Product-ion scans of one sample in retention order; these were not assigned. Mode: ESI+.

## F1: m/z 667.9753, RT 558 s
622.0243 = 100
505.3315 = 55
447.2848 = 54
621.4065 = 43
313.1923 = 34
389.2528 = 33
115.0749 = 32
233.1704 = 29
175.1326 = 29
563.3626 = 29

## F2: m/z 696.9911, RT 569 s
601.5119 = 100
117.0898 = 39
447.2891 = 33
563.3669 = 31
599.4973 = 26
389.2516 = 24
602.5182 = 24
575.4941 = 22
597.4794 = 20
263.2342 = 19
233.1749 = 19
175.1309 = 18
505.3364 = 18
621.4145 = 17
115.0734 = 17
337.2685 = 15

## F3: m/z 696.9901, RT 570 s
601.5127 = 100
117.0888 = 76
95.0862 = 47
599.5010 = 47
597.4853 = 46
447.2930 = 46
337.2730 = 44
186.1219 = 41
575.5052 = 40
505.3228 = 39
602.5149 = 35
389.2372 = 34
563.3790 = 33
339.2892 = 31
679.4446 = 29
233.1758 = 28

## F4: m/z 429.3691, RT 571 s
165.0893 = 100
177.0889 = 16
191.1031 = 13
429.3672 = 12
164.0806 = 11
149.0943 = 11
205.1188 = 10
166.0902 = 9
163.1101 = 8
219.1361 = 7
179.1046 = 6
206.1256 = 6
175.1115 = 5
109.1007 = 5
165.0536 = 4
135.0793 = 4
167.0666 = 4
151.0746 = 4

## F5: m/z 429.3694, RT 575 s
165.0891 = 100
205.1199 = 17
177.0897 = 14
429.3701 = 13
164.0818 = 13
163.1119 = 13
166.0936 = 11
149.0935 = 11
191.1046 = 7
219.1359 = 6
178.0924 = 4
137.0942 = 4
177.1223 = 4
159.1137 = 4
165.0545 = 3
175.1104 = 3

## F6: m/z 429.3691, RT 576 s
165.0898 = 100
429.3695 = 20
163.1103 = 17
205.1207 = 16
177.0899 = 15
191.1047 = 14
166.0930 = 10
164.0818 = 9
149.0942 = 8
219.1336 = 6
233.1541 = 6
175.1085 = 5
177.1272 = 5
137.1001 = 4
303.2315 = 4
247.1648 = 4
139.0710 = 4
206.1245 = 4

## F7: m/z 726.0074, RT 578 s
117.0900 = 100
184.0719 = 95
108.0835 = 73
505.3346 = 63
447.2899 = 51
175.1302 = 49
157.1208 = 48
563.3781 = 42
157.1035 = 33
599.4966 = 32
622.4279 = 30
115.0752 = 28

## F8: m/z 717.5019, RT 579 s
577.5135 = 100
575.4973 = 46
578.5175 = 34
117.0894 = 30
306.2763 = 24
389.2453 = 19
563.3721 = 18
175.1298 = 17
447.2909 = 16
621.4103 = 13
184.0723 = 13
99.0800 = 12
239.2387 = 12
576.5026 = 12
505.3354 = 11
157.1007 = 10
108.0865 = 10
679.4595 = 9

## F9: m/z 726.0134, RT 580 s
117.0905 = 100
184.0714 = 73
505.3289 = 70
389.2513 = 63
447.2839 = 62
563.3653 = 62
157.0993 = 46
175.1293 = 43
621.4177 = 43
679.4399 = 38
564.3745 = 32
157.1222 = 30
389.2094 = 29

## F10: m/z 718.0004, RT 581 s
577.5151 = 100
575.4997 = 36
578.5147 = 19
175.1302 = 17
447.2898 = 16
389.2438 = 15
117.0903 = 15
563.3709 = 15
505.3294 = 15
621.4101 = 11
679.4413 = 9
576.4912 = 9
239.2331 = 8
184.0683 = 7
265.2527 = 7
306.2762 = 7
579.5135 = 7
111.1160 = 7

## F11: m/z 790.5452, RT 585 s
184.0706 = 100
185.0758 = 17
603.5286 = 14
787.5931 = 12
186.0768 = 7
99.0796 = 6
419.2565 = 6
175.1322 = 5
451.3655 = 5
157.1225 = 5
115.0754 = 5
604.5322 = 5
233.1703 = 4
117.0864 = 4
549.3596 = 3
477.2971 = 3
307.2654 = 3

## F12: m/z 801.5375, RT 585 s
184.0713 = 100
801.5333 = 90
782.5627 = 10
185.0757 = 9
798.5528 = 8
623.4918 = 8
146.9792 = 6
783.5607 = 6
117.0884 = 6
477.2990 = 5
133.0809 = 4
709.4741 = 4

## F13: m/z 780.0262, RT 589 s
184.0715 = 100
780.0235 = 9

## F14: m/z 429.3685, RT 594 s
165.0897 = 100
164.0816 = 16
177.0887 = 12
429.3660 = 11
205.1205 = 11
191.1041 = 11
166.0929 = 11
163.1092 = 10
149.0948 = 8
219.1351 = 7
175.1076 = 4
137.0929 = 4
135.0792 = 3
203.1047 = 3
206.1230 = 3
178.0947 = 3

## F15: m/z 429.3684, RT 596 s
165.0889 = 100
164.0814 = 13
166.0932 = 12
163.1098 = 11
191.1049 = 11
205.1193 = 11
429.3693 = 10
177.0893 = 10
149.0937 = 8
137.0948 = 6
219.1364 = 5
233.1519 = 4
175.1066 = 4
135.0768 = 4
177.1241 = 4
136.0887 = 3

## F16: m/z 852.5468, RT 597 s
184.0716 = 100
577.5152 = 13
852.5473 = 11
185.0738 = 6
578.5191 = 5

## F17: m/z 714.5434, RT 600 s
262.2502 = 100
534.4835 = 19
263.2524 = 19
517.4791 = 18
516.4710 = 18
280.2578 = 16
250.2496 = 13
577.5101 = 12
601.5073 = 10
535.4843 = 9
575.5015 = 9
245.2230 = 7
272.2544 = 6
306.2723 = 6
696.5319 = 6
518.4835 = 6
577.4583 = 6
307.2695 = 5

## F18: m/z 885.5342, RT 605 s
283.0163 = 100
885.5354 = 31
882.0931 = 29
603.5266 = 22
882.5972 = 15
604.5325 = 14
881.5840 = 13
625.5059 = 5
184.0715 = 5
605.5318 = 5
883.0881 = 5
284.0200 = 4
307.2574 = 4
283.9995 = 4
285.0215 = 4

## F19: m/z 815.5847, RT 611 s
184.0714 = 100
115.0739 = 11
175.1322 = 11
108.0832 = 10
233.1731 = 8
117.0883 = 7
185.0721 = 5
157.1204 = 5
307.2626 = 4
104.1074 = 4
124.9974 = 4
308.2591 = 3
679.4528 = 3
159.1385 = 3
133.0832 = 3

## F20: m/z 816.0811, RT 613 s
184.0714 = 100
175.1322 = 18
563.3715 = 11
117.0893 = 11
157.1194 = 9
115.0733 = 9
185.0754 = 9
307.2598 = 9
389.2516 = 8
186.1199 = 8
233.1744 = 8
737.4990 = 7
99.0798 = 7
505.3294 = 6
447.2817 = 6
621.4048 = 6
679.4621 = 6
371.2405 = 5

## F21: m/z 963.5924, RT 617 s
963.5963 = 100
307.2606 = 20
603.5250 = 15
604.5290 = 8
619.5193 = 6
794.5519 = 6
601.5070 = 6
338.2741 = 5
337.2494 = 5

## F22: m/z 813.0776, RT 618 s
184.0709 = 100
389.2490 = 12
447.2907 = 12
621.4107 = 11
505.3365 = 11
563.3691 = 11
756.1634 = 10
233.1737 = 9
175.1310 = 9
737.4899 = 8
185.0743 = 7
157.1000 = 7
307.2610 = 7
679.4521 = 6
302.2100 = 6
795.5296 = 6
117.0895 = 6
186.1236 = 6

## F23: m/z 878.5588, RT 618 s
184.0717 = 100
603.5299 = 13
878.5633 = 12
185.0736 = 6
604.5355 = 5

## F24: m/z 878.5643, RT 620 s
184.0721 = 100
603.5298 = 18
878.5666 = 11
604.5327 = 8
185.0752 = 6
307.2581 = 3
117.0910 = 3

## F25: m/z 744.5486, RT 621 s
603.5292 = 100
184.0716 = 77
604.5335 = 47
741.8211 = 31
575.5002 = 24
742.1541 = 23
742.4914 = 17
741.4804 = 17
265.2482 = 14
576.5065 = 10
605.5390 = 9
308.2981 = 8
339.2882 = 7
692.7941 = 5
742.8123 = 5
115.0735 = 5
185.0732 = 4
313.2695 = 4

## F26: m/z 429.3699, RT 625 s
165.0895 = 100
164.0820 = 17
205.1209 = 15
177.0886 = 14
429.3697 = 13
163.1100 = 12
191.1044 = 11
166.0938 = 9
149.0938 = 9
219.1373 = 6
137.0950 = 4
175.1099 = 4
177.1266 = 3
233.1515 = 3

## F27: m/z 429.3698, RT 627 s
165.0898 = 100
164.0818 = 17
177.0906 = 15
191.1046 = 13
205.1210 = 13
429.3709 = 12
166.0929 = 11
163.1101 = 9
149.0950 = 8
137.0940 = 6
219.1352 = 6
233.1514 = 4
135.0795 = 4
167.0683 = 4
175.1096 = 3

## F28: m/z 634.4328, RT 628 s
389.2503 = 100
621.4078 = 96
133.0813 = 93
117.0950 = 91
115.0752 = 87
166.1295 = 82
446.2872 = 72
417.2679 = 69
201.2407 = 66
108.0874 = 65
563.3712 = 64

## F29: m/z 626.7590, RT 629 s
624.0293 = 100
623.0258 = 69
541.0045 = 12
625.0281 = 11
542.0065 = 7
477.9871 = 5
622.0323 = 5
478.9845 = 4
479.9958 = 4
540.0101 = 4
117.0904 = 3
560.0208 = 3
447.2870 = 3
175.1320 = 3
559.0165 = 3

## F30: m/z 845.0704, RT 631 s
845.0740 = 100
184.0742 = 28
307.2562 = 10
175.1312 = 8
790.8741 = 6
790.5095 = 6
791.1826 = 6
389.2575 = 5
563.3686 = 5
117.0908 = 5
447.2873 = 5
621.4149 = 5
575.4991 = 4
679.4511 = 4
99.0779 = 3
790.1848 = 3

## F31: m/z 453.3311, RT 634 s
187.0356 = 100
453.3330 = 13
188.0401 = 12
205.0453 = 4

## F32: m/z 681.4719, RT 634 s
175.1337 = 100
117.0905 = 83
679.4645 = 46
233.1694 = 44
537.3207 = 41
81.0312 = 39
291.2167 = 33
461.7902 = 32
87.0431 = 31

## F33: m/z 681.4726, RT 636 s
117.0903 = 100
389.2469 = 90
563.3683 = 85
679.4738 = 75
667.4325 = 74
175.1339 = 68
409.2610 = 66

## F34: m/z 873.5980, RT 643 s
873.5973 = 100
184.0721 = 64
307.2600 = 15
870.6891 = 10
871.6865 = 7
621.4114 = 6
117.0900 = 5
389.2509 = 5
505.3294 = 5
679.4476 = 5
175.1352 = 5
447.2850 = 5
115.0755 = 5
215.1440 = 4
622.4139 = 4
177.1098 = 4
737.4843 = 4
186.1244 = 4

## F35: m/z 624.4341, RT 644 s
622.0248 = 100
540.0026 = 10
477.9863 = 4
558.0132 = 4

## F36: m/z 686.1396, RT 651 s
117.0902 = 100
683.4310 = 74
175.1293 = 47
108.0862 = 39
447.2825 = 38
381.2333 = 33
438.2628 = 32
563.3715 = 31
681.4341 = 31
380.7433 = 29
468.8140 = 29
621.4178 = 29

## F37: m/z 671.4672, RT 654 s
575.5007 = 100
389.2456 = 69
195.1462 = 52
563.3733 = 48
576.5063 = 47
165.0958 = 46
579.3589 = 46
475.3046 = 45
505.3352 = 44
621.4170 = 42

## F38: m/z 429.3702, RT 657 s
165.0897 = 100
177.0905 = 16
205.1207 = 15
191.1055 = 13
163.1107 = 13
164.0822 = 13
166.0931 = 11
429.3713 = 10
149.0953 = 9
219.1368 = 6
137.0948 = 5
175.1100 = 5
233.1511 = 4
135.0790 = 3
201.1247 = 3
177.1252 = 3
192.1077 = 3

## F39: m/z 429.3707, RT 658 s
165.0901 = 100
205.1214 = 15
177.0902 = 15
163.1110 = 14
164.0818 = 14
191.1054 = 14
429.3707 = 12
166.0941 = 10
149.0958 = 8
219.1370 = 7
137.0956 = 6
233.1535 = 5
175.1105 = 4
135.0786 = 3

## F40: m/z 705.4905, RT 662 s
505.3257 = 100
157.1194 = 96
117.0881 = 93
389.2559 = 89
609.3865 = 86
233.1797 = 76
526.3398 = 75
563.3676 = 73
429.2659 = 70
175.1307 = 65
621.4156 = 63
380.2497 = 62

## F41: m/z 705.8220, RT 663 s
233.1755 = 100
563.3784 = 92
99.0781 = 85
702.4538 = 74
108.0844 = 73
117.0873 = 72
410.2501 = 72
409.2759 = 66
467.8120 = 64
505.2925 = 60

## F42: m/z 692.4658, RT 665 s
692.4631 = 100
175.1307 = 10
463.2842 = 7
108.0867 = 7
99.0805 = 7
475.3079 = 7
117.0911 = 7
447.2899 = 6
575.5043 = 6
562.3678 = 5
597.4822 = 5
313.2014 = 5
679.4527 = 5
389.2435 = 5
563.3802 = 5
233.1720 = 5
331.2105 = 5
521.3344 = 5

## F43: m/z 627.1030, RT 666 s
624.0297 = 100
625.0348 = 9
623.0243 = 9
542.0056 = 8
389.2479 = 5
447.2896 = 5
505.3366 = 4
540.9971 = 4
563.3696 = 4
623.9385 = 4
560.0270 = 3
351.2250 = 3

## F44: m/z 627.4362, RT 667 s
624.0265 = 100
625.0317 = 16
447.2875 = 11
542.0078 = 10
621.4099 = 6
313.1974 = 6
389.2534 = 5
409.2655 = 5
505.3389 = 5
448.2918 = 4
380.2381 = 4
554.3598 = 4
541.0164 = 4
438.2961 = 4

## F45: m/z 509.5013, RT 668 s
254.2459 = 100
282.2773 = 82
283.2781 = 19
255.2472 = 17
271.2686 = 17
281.2937 = 15
299.3024 = 13
253.2641 = 11
310.3053 = 6
226.2171 = 6
272.2762 = 3
300.3053 = 3

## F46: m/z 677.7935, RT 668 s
677.7873 = 100
563.3687 = 8
108.0859 = 7
424.7636 = 7
389.2507 = 7
453.2928 = 7
447.2929 = 7
89.0571 = 7
395.2537 = 7
361.2233 = 6
99.0792 = 6
117.0900 = 6
467.3015 = 5

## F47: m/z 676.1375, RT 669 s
575.4960 = 100
563.3720 = 67
115.0751 = 61
117.0889 = 48
389.2449 = 44
453.7886 = 42
108.0847 = 42
175.1313 = 42
651.4166 = 40
172.1075 = 38
395.2465 = 38

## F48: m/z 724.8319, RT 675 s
679.4518 = 100
505.3357 = 97
175.1341 = 82
721.4769 = 78
410.2713 = 75
438.2767 = 74
447.2869 = 74
722.4727 = 71

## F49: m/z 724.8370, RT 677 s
439.2729 = 100
157.1196 = 86
117.0927 = 73
468.2975 = 73
685.4311 = 73
108.0806 = 68
410.2513 = 66
525.3392 = 64
307.2586 = 64
177.1124 = 63
507.3112 = 63
497.8235 = 62
313.1901 = 52
613.3981 = 52

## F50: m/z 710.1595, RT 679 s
117.0888 = 100
447.2900 = 75
521.3243 = 74
446.2814 = 66
417.7658 = 64
708.4789 = 62
175.1302 = 52

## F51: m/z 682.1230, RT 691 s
682.1241 = 100
431.2686 = 9
389.2490 = 7
447.2854 = 7
607.3983 = 7
506.3292 = 7
518.3305 = 7
665.4406 = 7

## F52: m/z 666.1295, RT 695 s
409.2652 = 100
389.2464 = 73
447.2926 = 69
438.7910 = 65
505.3298 = 49
496.8235 = 47
563.3657 = 47
525.3506 = 46
380.2411 = 44
351.2240 = 42

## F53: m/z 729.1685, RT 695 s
380.2438 = 100
504.3190 = 84
117.0928 = 68
389.2453 = 67
175.1325 = 63
726.4820 = 62
663.4905 = 62

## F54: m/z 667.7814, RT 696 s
667.7813 = 100
447.2890 = 12
496.3287 = 6
505.3333 = 6
438.2825 = 5
380.2429 = 5
117.0898 = 5
389.2468 = 4
331.2101 = 4
621.4147 = 4
409.7678 = 4
526.3169 = 3
215.1638 = 3
302.2083 = 3
115.9601 = 3
525.3364 = 3
409.2538 = 3
273.1842 = 3

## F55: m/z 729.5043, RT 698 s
157.1047 = 100
651.4197 = 87
446.2770 = 85
695.4441 = 83
233.1728 = 81
463.2881 = 79

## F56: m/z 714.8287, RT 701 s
711.4685 = 100
679.4626 = 98

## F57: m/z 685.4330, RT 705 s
685.4294 = 100
552.3252 = 2
682.4474 = 2
609.3885 = 1

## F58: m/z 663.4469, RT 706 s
495.2633 = 100
551.3237 = 78
607.3881 = 49
552.3297 = 34
496.2663 = 30
439.2019 = 27
663.4457 = 21
608.3867 = 19
553.3260 = 9
440.1999 = 7
497.2659 = 6

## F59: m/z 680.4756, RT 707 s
551.3246 = 100
607.3838 = 84
495.2608 = 82
663.4480 = 65
608.3878 = 47
552.3288 = 35
664.4471 = 33
496.2621 = 27
439.2015 = 15
609.3943 = 9
665.4496 = 8
553.3331 = 6
467.3109 = 6
663.3639 = 4
383.1382 = 4

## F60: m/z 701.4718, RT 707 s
701.4703 = 100
496.3320 = 11
603.5207 = 9
665.4263 = 8
679.4565 = 8
447.2851 = 7

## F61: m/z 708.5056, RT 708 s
607.3861 = 100
551.3223 = 93
495.2628 = 87
663.4490 = 79
608.3878 = 55
664.4480 = 44
496.2660 = 40
552.3287 = 32
439.1985 = 10
665.4582 = 9
553.3314 = 8
609.3909 = 7
440.1985 = 6
497.2717 = 5

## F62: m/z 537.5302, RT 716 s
282.2762 = 100
299.3037 = 25
283.2798 = 20
281.2910 = 14
300.3046 = 5
537.5305 = 4

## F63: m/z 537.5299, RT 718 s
282.2764 = 100
299.3025 = 25
283.2800 = 20
281.2931 = 14
300.3054 = 5
537.5276 = 4
284.2824 = 4
254.2447 = 3

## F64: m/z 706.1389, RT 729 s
706.1390 = 100
409.2657 = 11
679.4523 = 10
496.3243 = 8
447.2897 = 8
505.3277 = 8
467.7990 = 8
553.3644 = 6
322.2015 = 6
545.3644 = 5
496.8221 = 5

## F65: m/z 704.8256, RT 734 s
467.3062 = 100
438.2822 = 87
409.2613 = 76
563.3602 = 69
496.3255 = 68
505.3311 = 58
447.2826 = 57

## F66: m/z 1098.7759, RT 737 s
307.2611 = 100
1098.7754 = 53
308.2639 = 24
263.2339 = 16
245.2274 = 13
309.2737 = 12
133.0852 = 11
177.1118 = 8
310.2829 = 7
161.1322 = 5
239.1482 = 5
909.6508 = 5
1009.6674 = 5
89.0600 = 4
151.1067 = 4
866.6259 = 4
1096.7224 = 4
165.1629 = 4

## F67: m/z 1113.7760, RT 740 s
307.2601 = 100
1113.7778 = 35
308.2653 = 21
263.2327 = 15
245.2229 = 8
133.0845 = 6
309.2708 = 6
1051.6761 = 5
177.1133 = 4
909.6532 = 4
821.6069 = 3
283.1758 = 3
147.1158 = 3
264.2378 = 3
865.6274 = 3

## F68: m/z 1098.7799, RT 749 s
307.2614 = 100
1098.7802 = 60
308.2663 = 29
263.2379 = 18
245.2222 = 16
309.2747 = 10
246.2287 = 8
351.2871 = 6
133.0808 = 6
310.2784 = 6
283.1706 = 5
865.6439 = 5
831.5501 = 5
179.1428 = 5
264.2389 = 5
1097.2356 = 4
1009.6569 = 4
109.1002 = 4

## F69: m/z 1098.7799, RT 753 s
307.2609 = 100
1098.7886 = 54
308.2625 = 18
263.2363 = 15
309.2770 = 13
245.2233 = 12
264.2383 = 6
263.2054 = 5
1007.6616 = 4
351.2881 = 4
909.6583 = 4
1096.7727 = 4
310.2781 = 3
585.3906 = 3
133.0805 = 3
821.6053 = 3
289.2438 = 3
239.1479 = 3

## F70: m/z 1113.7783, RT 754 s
307.2613 = 100
1113.7784 = 38
308.2650 = 22
263.2366 = 18
309.2764 = 7
133.0878 = 7
245.2239 = 7
239.1465 = 6
109.1009 = 5
1051.6719 = 5
147.1194 = 5
175.1426 = 4
1111.7723 = 4
283.1743 = 3
641.0781 = 3

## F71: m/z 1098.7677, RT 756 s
307.2618 = 100
309.2769 = 26
308.2662 = 26
263.2350 = 23
245.2250 = 14
133.0867 = 11
281.2447 = 7
865.6298 = 7
1007.6488 = 6
321.2309 = 5
289.2530 = 4
163.1445 = 4
239.1486 = 4
161.1311 = 4
264.2383 = 4
393.2037 = 4
1009.6634 = 4
221.1373 = 4

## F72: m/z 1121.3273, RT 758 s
307.2601 = 100
1121.3251 = 56
308.2628 = 25
263.2352 = 16
1119.8176 = 10
245.2241 = 10
133.0839 = 8
264.2400 = 7
1119.3235 = 7
1051.6813 = 6
1052.6788 = 6
1118.7865 = 6
1119.7549 = 5
309.2771 = 5
351.2796 = 5
1117.7839 = 5
195.1208 = 5
1118.4519 = 5

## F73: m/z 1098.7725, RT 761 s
307.2617 = 100
263.2370 = 27
308.2672 = 26
309.2755 = 17
245.2221 = 13
133.0862 = 10
264.2448 = 5
1009.6559 = 5
611.4102 = 5
177.1080 = 5
283.1642 = 5
246.2281 = 4
1096.7865 = 4
97.0995 = 4
239.1462 = 4

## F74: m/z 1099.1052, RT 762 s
307.2610 = 100
1099.1049 = 39
308.2646 = 29
263.2354 = 16
245.2236 = 13
309.2776 = 11
310.2697 = 7
195.1195 = 6
264.2340 = 6
133.0834 = 6
149.1318 = 6
865.6205 = 5
1007.6547 = 5
239.1474 = 5
89.0600 = 5
283.1733 = 4
125.1308 = 4
163.1465 = 4

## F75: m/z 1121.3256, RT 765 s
307.2623 = 100
1121.3291 = 51
263.2339 = 13
308.2628 = 12
1119.8228 = 11
245.2271 = 10
1118.4637 = 8
1118.7941 = 8
309.2740 = 7
89.0598 = 7
1051.6592 = 6
1052.6833 = 6
195.1227 = 5
1118.1102 = 5
1098.7538 = 5
133.0864 = 4
1117.7996 = 4
1119.3180 = 4

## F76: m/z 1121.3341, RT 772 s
307.2635 = 100
1121.3276 = 76
263.2361 = 25
308.2644 = 19
1119.8192 = 14
1118.4573 = 13
309.2733 = 11
245.2247 = 9
1118.0974 = 9
1118.8010 = 8
1051.6652 = 8
246.2279 = 8
177.1093 = 7
1052.6631 = 7
1119.0989 = 6
1119.3809 = 5

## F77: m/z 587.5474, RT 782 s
587.5484 = 100
587.4461 = 3

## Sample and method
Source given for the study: food metagenome
Acquired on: maXis
Sample: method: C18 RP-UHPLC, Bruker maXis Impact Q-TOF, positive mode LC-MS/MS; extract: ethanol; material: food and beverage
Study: Global Foodomics dataset 3500
Accession: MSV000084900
